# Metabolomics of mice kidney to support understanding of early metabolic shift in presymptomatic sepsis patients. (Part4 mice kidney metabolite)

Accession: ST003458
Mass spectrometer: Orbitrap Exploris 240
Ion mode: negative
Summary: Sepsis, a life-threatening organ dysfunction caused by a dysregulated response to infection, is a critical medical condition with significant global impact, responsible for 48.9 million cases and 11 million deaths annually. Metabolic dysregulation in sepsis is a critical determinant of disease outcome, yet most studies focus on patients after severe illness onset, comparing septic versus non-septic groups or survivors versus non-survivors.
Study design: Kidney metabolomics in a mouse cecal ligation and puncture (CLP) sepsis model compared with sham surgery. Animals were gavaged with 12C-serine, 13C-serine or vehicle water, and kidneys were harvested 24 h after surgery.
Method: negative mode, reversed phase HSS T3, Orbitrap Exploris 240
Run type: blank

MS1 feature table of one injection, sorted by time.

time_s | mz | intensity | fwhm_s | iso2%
607 | 117.913 | 2.9e4 | 10 | -
607 | 665.777 | 2.4e4 | 5 | -
607 | 153.900 | 4.2e4 | 22 | -
607 | 221.830 | 2.8e4 | 7 | -
607 | 129.940 | 2.7e4 | 7 | -
607 | 205.014 | 2.5e4 | 5 | -
608 | 554.720 | 3.8e4 | 21 | -
608 | 178.961 | 3.3e4 | 19 | -
608 | 280.869 | 2.8e4 | 7 | -
608 | 167.924 | 2.8e4 | 9 | -
608 | 236.920 | 2.6e4 | 9 | -
608 | 190.888 | 4.9e4 | 96 | -
608 | 186.114 | 3.1e4 | 6 | -
609 | 604.792 | 5.1e4 | 30 | -
609 | 164.836 | 3.3e4 | 9 | -
609 | 417.849 | 3.2e4 | 7 | -
609 | 624.803 | 2.8e4 | 5 | -
609 | 311.843 | 2.7e4 | 7 | -
609 | 218.860 | 2.7e4 | 9 | -
610 | 304.909 | 6.6e4 | 38 | -
610 | 489.826 | 3.9e4 | 14 | -
610 | 519.778 | 3.7e4 | 10 | -
610 | 790.694 | 3.1e4 | 4 | -
610 | 622.707 | 2.5e4 | 4 | -
610 | 321.872 | 2.5e4 | 5 | -
610 | 254.891 | 4.2e4 | 8 | -
611 | 473.836 | 4.9e4 | 84 | -
611 | 219.845 | 3.8e4 | 13 | -
611 | 210.884 | 3.5e4 | 8 | -
611 | 147.935 | 3.5e4 | 34 | -
611 | 98.907 | 3.1e4 | 5 | -
611 | 454.134 | 3.0e4 | 6 | -
611 | 278.889 | 2.5e4 | 5 | -
612 | 380.922 | 5.0e4 | 34 | -
612 | 686.752 | 4.2e4 | 11 | -
612 | 654.806 | 3.2e4 | 7 | -
612 | 526.810 | 2.6e4 | 6 | -
612 | 471.837 | 4.4e4 | 27 | -
612 | 239.870 | 3.8e4 | 19 | -
612 | 464.879 | 3.5e4 | 13 | -
612 | 294.879 | 3.0e4 | 10 | -
613 | 407.187 | 4.9e4 | 5 | -
613 | 181.907 | 3.0e4 | 4 | -
613 | 455.786 | 2.4e4 | 3 | -
614 | 232.840 | 4.1e4 | 14 | -
614 | 199.894 | 3.2e4 | 11 | -
614 | 257.919 | 3.2e4 | 9 | -
614 | 215.875 | 2.8e4 | 8 | -
614 | 248.922 | 3.5e4 | 7 | -
614 | 591.762 | 2.7e4 | 9 | -
614 | 142.925 | 2.5e4 | 7 | -
615 | 100.937 | 9.6e4 | 10 | -
615 | 426.172 | 3.5e4 | 10 | -
615 | 494.815 | 3.3e4 | 11 | -
615 | 184.909 | 3.2e4 | 7 | -
615 | 149.004 | 2.9e4 | 6 | -
615 | 383.189 | 2.8e4 | 14 | -
616 | 100.929 | 4.0e4 | 24 | -
616 | 128.950 | 3.3e4 | 5 | -
616 | 200.852 | 3.0e4 | 10 | -
617 | 372.901 | 4.5e4 | 57 | -
617 | 186.934 | 3.8e4 | 6 | -
617 | 102.957 | 3.3e4 | 7 | -
617 | 478.777 | 3.2e4 | 29 | -
617 | 650.868 | 2.7e4 | 11 | -
617 | 344.864 | 2.5e4 | 13 | -
618 | 299.259 | 4.1e4 | 7 | -
618 | 679.705 | 2.7e4 | 5 | -
618 | 396.877 | 2.6e4 | 8 | -
618 | 199.900 | 4.3e4 | 174 | -
618 | 164.836 | 4.0e4 | 5 | -
618 | 455.786 | 3.7e4 | 16 | -
618 | 141.936 | 3.0e4 | 7 | -
618 | 654.720 | 3.0e4 | 8 | -
619 | 470.838 | 4.7e4 | 121 | -
619 | 445.832 | 2.4e4 | 7 | -
620 | 265.148 | 3.2e4 | 6 | -
620 | 251.938 | 2.9e4 | 16 | -
620 | 195.874 | 2.2e4 | 5 | -
620 | 350.858 | 9.4e4 | 3 | -
620 | 597.790 | 7.2e4 | 6 | -
620 | 455.804 | 6.3e4 | 4 | -
620 | 176.949 | 6.0e4 | 97 | -
620 | 307.893 | 5.9e4 | 18 | -
620 | 212.921 | 5.7e4 | 31 | -
620 | 87.925 | 5.5e4 | 95 | -
620 | 550.799 | 5.1e4 | 18 | -
620 | 205.883 | 4.9e4 | 95 | -
620 | 178.961 | 4.7e4 | 11 | -
620 | 474.192 | 4.6e4 | 112 | -
620 | 130.940 | 4.6e4 | 95 | -
620 | 583.810 | 4.0e4 | 20 | -
620 | 311.843 | 3.9e4 | 35 | -
620 | 605.757 | 3.2e4 | 15 | -
620 | 215.973 | 2.8e4 | 4 | -
620 | 173.963 | 2.7e4 | 14 | -
620 | 146.927 | 2.7e4 | 14 | -
620 | 566.772 | 2.6e4 | 6 | -
620 | 531.756 | 2.4e4 | 4 | -
620 | 142.925 | 2.4e4 | 9 | -
621 | 223.902 | 1.1e5 | 17 | -
621 | 178.911 | 4.5e4 | 21 | -
621 | 594.838 | 3.6e4 | 6 | -
621 | 482.811 | 3.2e4 | 16 | -
621 | 248.805 | 2.9e4 | 5 | -
621 | 75.009 | 2.8e4 | 4 | -
622 | 610.809 | 3.6e4 | 16 | -
622 | 654.806 | 3.2e4 | 5 | -
622 | 181.907 | 3.2e4 | 5 | -
622 | 160.893 | 3.1e4 | 7 | -
622 | 218.861 | 2.4e4 | 6 | -
623 | 522.777 | 3.3e4 | 10 | -
623 | 297.925 | 3.0e4 | 9 | -
623 | 669.749 | 2.5e4 | 5 | -
624 | 98.907 | 4.7e4 | 3 | -
624 | 657.717 | 3.6e4 | 18 | -
624 | 175.910 | 3.2e4 | 30 | -
624 | 128.871 | 3.1e4 | 19 | -
624 | 554.720 | 3.0e4 | 3 | -
624 | 202.858 | 2.9e4 | 9 | -
624 | 271.893 | 2.9e4 | 18 | -
624 | 524.775 | 2.7e4 | 15 | -
624 | 573.788 | 3.2e4 | 12 | -
624 | 270.971 | 2.7e4 | 12 | -
624 | 178.949 | 2.7e4 | 8 | -
624 | 218.952 | 2.6e4 | 11 | -
625 | 411.880 | 5.4e4 | 32 | -
625 | 342.825 | 4.1e4 | 34 | -
625 | 334.907 | 3.3e4 | 16 | -
625 | 188.888 | 3.2e4 | 15 | -
625 | 396.877 | 2.7e4 | 7 | -
625 | 100.953 | 2.4e4 | 6 | -
625 | 666.842 | 2.3e4 | 3 | -
626 | 425.258 | 1.1e5 | 5 | -
626 | 254.891 | 3.9e4 | 5 | -
626 | 202.867 | 3.8e4 | 12 | -
626 | 231.871 | 3.2e4 | 26 | -
626 | 464.863 | 3.1e4 | 7 | -
626 | 187.873 | 2.7e4 | 5 | -
626 | 243.809 | 2.5e4 | 6 | -
626 | 462.805 | 5.2e4 | 102 | -
626 | 686.751 | 3.6e4 | 19 | -
627 | 153.900 | 4.7e4 | 24 | -
627 | 650.868 | 3.2e4 | 9 | -
627 | 117.913 | 3.1e4 | 9 | -
627 | 110.976 | 2.5e4 | 4 | -
627 | 216.870 | 2.3e4 | 7 | -
628 | 657.749 | 3.6e4 | 10 | -
628 | 182.902 | 3.4e4 | 4 | -
628 | 588.898 | 3.3e4 | 10 | -
628 | 468.817 | 2.5e4 | 5 | -
628 | 392.869 | 2.5e4 | 7 | -
628 | 248.805 | 2.5e4 | 7 | -
628 | 665.777 | 2.4e4 | 6 | -
629 | 89.941 | 3.9e4 | 19 | -
629 | 624.804 | 2.9e4 | 6 | -
630 | 471.837 | 4.1e4 | 14 | -
630 | 654.720 | 3.8e4 | 7 | -
630 | 184.890 | 2.6e4 | 9 | -
630 | 186.934 | 3.8e4 | 8 | -
630 | 557.871 | 3.8e4 | 47 | -
630 | 251.914 | 3.6e4 | 8 | -
630 | 210.884 | 3.6e4 | 13 | -
630 | 678.794 | 3.5e4 | 6 | -
630 | 793.690 | 3.4e4 | 13 | -
630 | 290.890 | 3.1e4 | 4 | -
630 | 464.163 | 3.1e4 | 4 | -
630 | 200.852 | 3.0e4 | 39 | -
630 | 778.711 | 2.8e4 | 5 | -
630 | 464.880 | 2.7e4 | 14 | -
631 | 493.819 | 3.0e4 | 5 | -
631 | 579.811 | 3.0e4 | 14 | -
631 | 202.857 | 2.3e4 | 5 | -
631 | 228.897 | 2.3e4 | 3 | -
632 | 212.921 | 4.0e4 | 9 | -
632 | 292.883 | 4.0e4 | 61 | -
632 | 262.859 | 3.1e4 | 5 | -
632 | 216.870 | 3.0e4 | 5 | -
632 | 110.976 | 2.8e4 | 3 | -
632 | 231.939 | 2.5e4 | 7 | -
632 | 159.869 | 4.5e4 | 9 | -
632 | 121.923 | 4.1e4 | 49 | -
632 | 181.862 | 3.4e4 | 5 | -
632 | 230.905 | 3.2e4 | 7 | -
632 | 218.952 | 2.6e4 | 8 | -
632 | 325.833 | 2.3e4 | 6 | -
633 | 100.937 | 8.0e4 | 9 | -
633 | 191.946 | 4.0e4 | 49 | -
633 | 215.922 | 3.5e4 | 15 | -
633 | 622.760 | 3.5e4 | 13 | -
633 | 611.717 | 3.1e4 | 7 | -
633 | 289.895 | 2.6e4 | 4 | -
633 | 261.881 | 2.5e4 | 8 | -
633 | 136.984 | 2.3e4 | 11 | -
633 | 175.925 | 2.2e4 | 11 | -
634 | 469.284 | 9.5e4 | 5 | -
634 | 486.787 | 4.7e4 | 102 | -
634 | 297.827 | 3.7e4 | 95 | -
634 | 380.922 | 3.5e4 | 9 | -
634 | 157.968 | 3.3e4 | 14 | -
634 | 525.771 | 3.3e4 | 9 | -
634 | 117.913 | 3.1e4 | 8 | -
634 | 421.843 | 2.9e4 | 6 | -
634 | 129.976 | 9.9e4 | 124 | -
634 | 398.887 | 4.1e4 | 124 | -
634 | 248.805 | 3.5e4 | 14 | -
634 | 522.776 | 3.1e4 | 5 | -
634 | 160.893 | 2.7e4 | 5 | -
634 | 306.909 | 2.7e4 | 9 | -
635 | 159.947 | 4.0e4 | 35 | -
635 | 673.704 | 3.6e4 | 4 | -
635 | 619.767 | 2.9e4 | 5 | -
636 | 254.891 | 3.6e4 | 17 | -
636 | 155.866 | 3.5e4 | 9 | -
636 | 102.957 | 3.2e4 | 17 | -
636 | 203.074 | 2.8e4 | 3 | -
636 | 99.962 | 6.1e4 | 15 | -
636 | 141.936 | 3.4e4 | 30 | -
636 | 251.915 | 3.3e4 | 9 | -
636 | 221.830 | 3.2e4 | 5 | -
636 | 287.835 | 3.0e4 | 10 | -
636 | 215.973 | 2.7e4 | 5 | -
636 | 215.846 | 2.6e4 | 7 | -
636 | 173.955 | 2.6e4 | 7 | -
636 | 303.812 | 2.6e4 | 5 | -
636 | 464.863 | 2.6e4 | 6 | -
637 | 657.750 | 3.4e4 | 7 | -
637 | 489.827 | 3.2e4 | 18 | -
637 | 187.861 | 3.2e4 | 24 | -
638 | 594.837 | 3.4e4 | 5 | -
638 | 164.836 | 3.4e4 | 49 | -
638 | 312.851 | 3.2e4 | 6 | -
638 | 245.856 | 3.1e4 | 8 | -
638 | 335.882 | 3.4e4 | 5 | -
638 | 654.806 | 3.4e4 | 5 | -
638 | 554.720 | 3.0e4 | 16 | -
639 | 357.922 | 4.1e4 | 28 | -
639 | 251.852 | 3.9e4 | 62 | -
639 | 147.939 | 2.8e4 | 7 | -
639 | 188.888 | 2.7e4 | 10 | -
639 | 591.762 | 2.6e4 | 18 | -
639 | 195.874 | 2.4e4 | 3 | -
640 | 426.829 | 4.6e4 | 184 | -
640 | 482.811 | 3.5e4 | 12 | -
640 | 650.868 | 2.4e4 | 7 | -
640 | 426.103 | 4.3e4 | 7 | -
641 | 513.311 | 5.6e4 | 5 | -
641 | 219.846 | 3.8e4 | 71 | -
641 | 402.163 | 3.2e4 | 18 | -
641 | 184.890 | 3.0e4 | 9 | -
641 | 122.905 | 2.7e4 | 7 | -
641 | 271.893 | 2.7e4 | 5 | -
641 | 280.869 | 2.7e4 | 6 | -
641 | 307.893 | 4.5e4 | 15 | -
641 | 288.936 | 4.3e4 | 77 | -
641 | 136.905 | 4.0e4 | 38 | -
641 | 605.757 | 3.7e4 | 4 | -
641 | 306.925 | 3.5e4 | 7 | -
641 | 455.786 | 3.2e4 | 13 | -
641 | 588.898 | 2.7e4 | 10 | -
641 | 530.806 | 2.6e4 | 5 | -
642 | 660.710 | 8.4e4 | 3 | -
642 | 175.962 | 6.7e4 | 12 | -
642 | 302.874 | 4.3e4 | 23 | -
642 | 657.717 | 4.0e4 | 23 | -
642 | 89.941 | 3.7e4 | 9 | -
642 | 178.961 | 3.4e4 | 9 | -
642 | 148.939 | 2.7e4 | 3 | -
642 | 437.814 | 2.7e4 | 6 | -
643 | 215.973 | 3.0e4 | 4 | -
643 | 172.909 | 2.9e4 | 13 | -
643 | 203.074 | 2.8e4 | 6 | -
643 | 212.882 | 2.5e4 | 6 | -
643 | 215.922 | 4.1e4 | 7 | -
643 | 622.707 | 3.4e4 | 12 | -
643 | 266.896 | 2.4e4 | 6 | -
644 | 298.857 | 4.8e4 | 131 | -
644 | 604.792 | 4.5e4 | 34 | -
644 | 102.957 | 3.8e4 | 6 | -
644 | 396.877 | 2.9e4 | 14 | -
645 | 594.837 | 4.2e4 | 4 | -
645 | 210.916 | 3.6e4 | 17 | -
645 | 110.976 | 3.5e4 | 8 | -
645 | 146.884 | 3.4e4 | 8 | -
645 | 445.832 | 2.5e4 | 6 | -
645 | 98.907 | 2.5e4 | 8 | -
645 | 321.211 | 6.5e4 | 5 | -
645 | 256.867 | 3.0e4 | 5 | -
645 | 305.860 | 2.9e4 | 7 | -
645 | 205.014 | 2.8e4 | 15 | -
646 | 210.884 | 3.6e4 | 9 | -
646 | 287.939 | 3.1e4 | 7 | -
647 | 310.842 | 4.3e4 | 100 | -
647 | 202.867 | 3.6e4 | 17 | -
647 | 142.925 | 3.3e4 | 9 | -
647 | 215.846 | 3.2e4 | 5 | -
647 | 202.857 | 3.0e4 | 12 | -
647 | 243.809 | 2.8e4 | 7 | -
647 | 525.772 | 2.8e4 | 5 | -
647 | 388.889 | 2.6e4 | 7 | -
647 | 117.929 | 5.1e4 | 117 | -
647 | 144.910 | 4.1e4 | 46 | -
647 | 251.914 | 3.9e4 | 4 | -
647 | 175.925 | 3.5e4 | 6 | -
647 | 557.336 | 3.4e4 | 3 | -
647 | 128.871 | 2.8e4 | 9 | -
647 | 173.963 | 2.7e4 | 4 | -
648 | 212.921 | 5.2e4 | 21 | -
648 | 130.984 | 3.4e4 | 24 | -
648 | 417.848 | 3.3e4 | 12 | -
649 | 624.755 | 4.2e4 | 8 | -
649 | 678.795 | 3.8e4 | 15 | -
649 | 654.721 | 3.4e4 | 12 | -
649 | 334.907 | 3.3e4 | 11 | -
649 | 215.875 | 2.9e4 | 9 | -
649 | 488.778 | 2.5e4 | 11 | -
649 | 171.879 | 4.0e4 | 55 | -
649 | 271.893 | 3.1e4 | 9 | -
649 | 557.871 | 3.0e4 | 7 | -
649 | 218.868 | 2.6e4 | 3 | -
649 | 195.855 | 2.6e4 | 5 | -
649 | 186.114 | 2.6e4 | 5 | -
650 | 128.878 | 5.1e4 | 125 | -
650 | 402.163 | 3.7e4 | 11 | -
650 | 178.961 | 3.5e4 | 6 | -
650 | 554.720 | 3.3e4 | 7 | -
650 | 289.895 | 2.6e4 | 9 | -
651 | 304.909 | 5.8e4 | 14 | -
651 | 116.907 | 2.8e4 | 6 | -
651 | 121.913 | 2.3e4 | 5 | -
651 | 136.863 | 4.4e4 | 21 | -
651 | 340.203 | 3.6e4 | 11 | -
651 | 257.920 | 3.3e4 | 10 | -
651 | 384.874 | 2.6e4 | 11 | -
652 | 793.691 | 3.5e4 | 12 | -
652 | 215.922 | 3.5e4 | 3 | -
652 | 175.910 | 3.3e4 | 7 | -
653 | 124.891 | 4.5e4 | 95 | -
653 | 594.838 | 3.6e4 | 13 | -
653 | 344.864 | 2.5e4 | 7 | -
653 | 83.952 | 4.1e4 | 9 | -
653 | 251.938 | 3.7e4 | 22 | -
653 | 516.824 | 2.9e4 | 6 | -
654 | 89.941 | 3.9e4 | 32 | -
654 | 172.909 | 3.6e4 | 11 | -
655 | 622.708 | 4.1e4 | 5 | -
655 | 588.821 | 3.8e4 | 5 | -
655 | 302.874 | 3.7e4 | 38 | -
655 | 254.891 | 3.7e4 | 18 | -
655 | 187.098 | 2.5e4 | 9 | -
655 | 182.902 | 3.4e4 | 16 | -
655 | 557.871 | 2.9e4 | 5 | -
655 | 215.846 | 2.7e4 | 14 | -
656 | 561.865 | 1.1e5 | 3 | -
656 | 350.858 | 9.1e4 | 4 | -
656 | 262.858 | 6.8e4 | 14 | -
656 | 280.869 | 6.0e4 | 7 | -
656 | 530.806 | 5.9e4 | 9 | -
656 | 245.856 | 5.7e4 | 6 | -
656 | 307.893 | 5.5e4 | 16 | -
656 | 583.810 | 5.2e4 | 31 | -
656 | 301.815 | 5.1e4 | 62 | -
656 | 342.825 | 4.6e4 | 29 | -
656 | 451.808 | 4.6e4 | 92 | -
656 | 322.888 | 4.2e4 | 41 | -
656 | 552.794 | 3.9e4 | 6 | -
656 | 230.905 | 3.7e4 | 14 | -
656 | 195.855 | 3.6e4 | 35 | -
656 | 244.884 | 3.5e4 | 31 | -
656 | 398.140 | 3.1e4 | 20 | -
656 | 128.950 | 3.0e4 | 3 | -
656 | 287.836 | 2.9e4 | 7 | -
657 | 239.870 | 4.0e4 | 87 | -
657 | 185.911 | 3.8e4 | 16 | -
657 | 325.833 | 3.3e4 | 12 | -
657 | 216.870 | 3.2e4 | 30 | -
657 | 191.932 | 2.7e4 | 6 | -
657 | 517.778 | 2.6e4 | 7 | -
657 | 670.779 | 4.6e4 | 22 | -
657 | 102.957 | 3.3e4 | 26 | -
657 | 464.880 | 2.7e4 | 7 | -
657 | 75.009 | 2.6e4 | 8 | -
658 | 256.868 | 4.1e4 | 22 | -
658 | 98.907 | 2.9e4 | 11 | -
658 | 261.881 | 2.6e4 | 5 | -
659 | 673.742 | 4.9e4 | 71 | -
659 | 130.940 | 3.9e4 | 45 | -
659 | 455.786 | 3.8e4 | 16 | -
659 | 186.934 | 3.4e4 | 25 | -
659 | 624.753 | 3.3e4 | 12 | -
659 | 518.832 | 2.9e4 | 6 | -
659 | 206.855 | 2.8e4 | 5 | -
659 | 305.860 | 2.7e4 | 5 | -
659 | 155.866 | 2.5e4 | 9 | -
659 | 207.831 | 2.4e4 | 5 | -
659 | 669.749 | 4.4e4 | 11 | -
659 | 318.872 | 3.0e4 | 9 | -
659 | 778.711 | 3.0e4 | 5 | -
660 | 380.922 | 4.9e4 | 37 | -
660 | 610.810 | 4.0e4 | 27 | -
